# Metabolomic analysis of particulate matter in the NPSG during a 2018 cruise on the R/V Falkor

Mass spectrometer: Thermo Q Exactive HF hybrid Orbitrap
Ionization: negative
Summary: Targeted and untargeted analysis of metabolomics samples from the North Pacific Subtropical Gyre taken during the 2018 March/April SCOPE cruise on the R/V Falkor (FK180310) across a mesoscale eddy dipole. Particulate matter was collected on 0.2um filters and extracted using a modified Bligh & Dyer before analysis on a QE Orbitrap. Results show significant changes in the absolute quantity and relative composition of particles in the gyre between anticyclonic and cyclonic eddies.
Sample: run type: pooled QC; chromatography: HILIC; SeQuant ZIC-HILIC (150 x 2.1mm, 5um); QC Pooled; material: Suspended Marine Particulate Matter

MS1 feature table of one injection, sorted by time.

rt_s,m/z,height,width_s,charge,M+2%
1094,138.019,1.1e5,26,-,-
1094,113.060,7.4e4,11,-,-
1094,104.985,6.6e4,9,-,-
1095,61.002,3.2e5,3,-,-
1095,143.070,1.4e5,15,-,-
1095,100.039,1.2e5,20,-,-
1095,117.055,9.9e4,8,-,-
1095,96.976,9.5e4,7,-,-
1098,61.009,1.6e5,18,-,-
1098,97.065,1.3e5,12,-,-
1098,137.940,1.1e5,6,-,-
1099,150.030,1.8e5,52,-,-
1099,96.969,4.4e5,184,-,-
1100,133.059,1.6e5,10,-,-
1100,107.037,1.2e5,11,-,-
1100,108.056,9.7e4,4,-,-
1101,129.018,9.7e4,6,-,-
1102,272.925,8.6e4,9,-,-
1103,60.870,5.7e5,8,-,-
1103,61.001,5.4e5,7,-,-
1103,83.993,1.5e5,26,-,-
1103,60.974,1.4e5,8,-,-
1104,61.010,1.3e5,8,-,-
1104,185.082,1.3e5,28,-,-
1104,289.130,9.3e4,8,-,-
1105,156.000,1.1e5,26,-,-
1105,174.941,1.1e5,14,-,-
1106,108.039,1.7e5,20,-,-
1106,219.088,6.7e4,11,-,-
1107,190.975,4.6e5,285,-,-
1107,227.442,1.8e5,39,-,-
1108,141.966,6.6e4,7,-,-
1109,103.039,1.2e5,31,-,-
1109,128.034,1.1e5,37,-,-
1109,200.094,9.3e4,11,-,-
1109,117.003,8.9e4,15,-,-
1109,132.019,8.1e4,5,-,-
1109,65.997,5.9e5,12,-,-
1109,110.035,4.4e5,13,-,-
1109,124.051,3.3e5,14,-,-
1109,111.019,3.1e5,29,-,-
1109,120.019,1.5e5,31,-,-
1109,76.003,1.4e5,9,-,-
1109,191.093,1.1e5,5,-,-
1109,60.016,1.1e5,7,-,-
1109,100.003,1.1e5,7,-,-
1109,187.097,8.5e4,5,-,-
1110,107.024,5.3e5,14,-,-
1110,108.019,3.9e5,12,-,-
1110,160.979,1.3e5,46,-,-
1110,96.911,1.3e5,15,-,-
1110,72.992,1.2e5,8,-,-
1110,61.004,1.2e5,6,-,-
1110,188.057,1.1e5,13,-,-
1111,84.019,1.5e5,22,-,-
1111,72.008,1.4e5,49,-,-
1111,87.019,1.0e5,35,-,-
1112,118.040,5.8e5,11,-,-
1112,156.056,8.9e4,14,-,-
1113,90.009,3.6e5,6,-,-
1113,183.067,1.5e5,12,-,-
1113,125.899,1.1e5,32,-,-
1113,164.082,1.1e5,7,-,-
1114,184.062,1.3e5,12,-,-
1114,238.949,9.0e4,8,-,-
1115,164.046,2.0e5,44,-,-
1115,179.057,1.2e5,16,-,-
1115,210.078,1.1e5,7,-,-
1115,225.089,1.1e5,13,-,-
1115,162.030,9.2e4,6,-,-
1116,171.102,9.7e4,10,-,-
1116,103.988,8.0e4,9,-,-
1117,125.035,4.6e5,15,-,-
1117,162.067,4.1e5,15,-,-
1117,119.024,2.4e5,29,-,-
1117,190.073,2.0e5,42,-,-
1117,138.030,1.8e5,35,-,-
1117,178.062,1.6e5,11,-,-
1117,110.024,1.2e5,31,-,-
1117,135.019,1.2e5,5,-,-
1117,151.051,1.1e5,8,-,-
1117,203.057,1.0e5,12,-,-
1117,156.000,9.8e4,5,-,-
1118,231.088,1.0e5,8,-,-
1118,129.018,9.9e4,9,-,-
1119,117.019,1.3e5,48,-,-
1119,166.054,1.2e5,9,-,-
1120,134.072,1.7e5,21,-,-
1120,193.073,1.4e5,16,-,-
1122,94.963,1.5e5,171,-,-
1122,157.086,8.8e4,26,-,-
1123,76.987,1.5e5,26,-,-
1123,155.071,9.3e4,10,-,-
1123,97.065,7.3e4,9,-,-
1124,171.138,1.4e5,83,-,-
1125,256.237,1.0e5,5,-,-
1125,92.959,1.0e5,21,-,-
1125,119.060,9.5e4,5,-,-
1127,94.004,1.7e5,5,-,-
1128,216.089,1.8e5,11,-,-
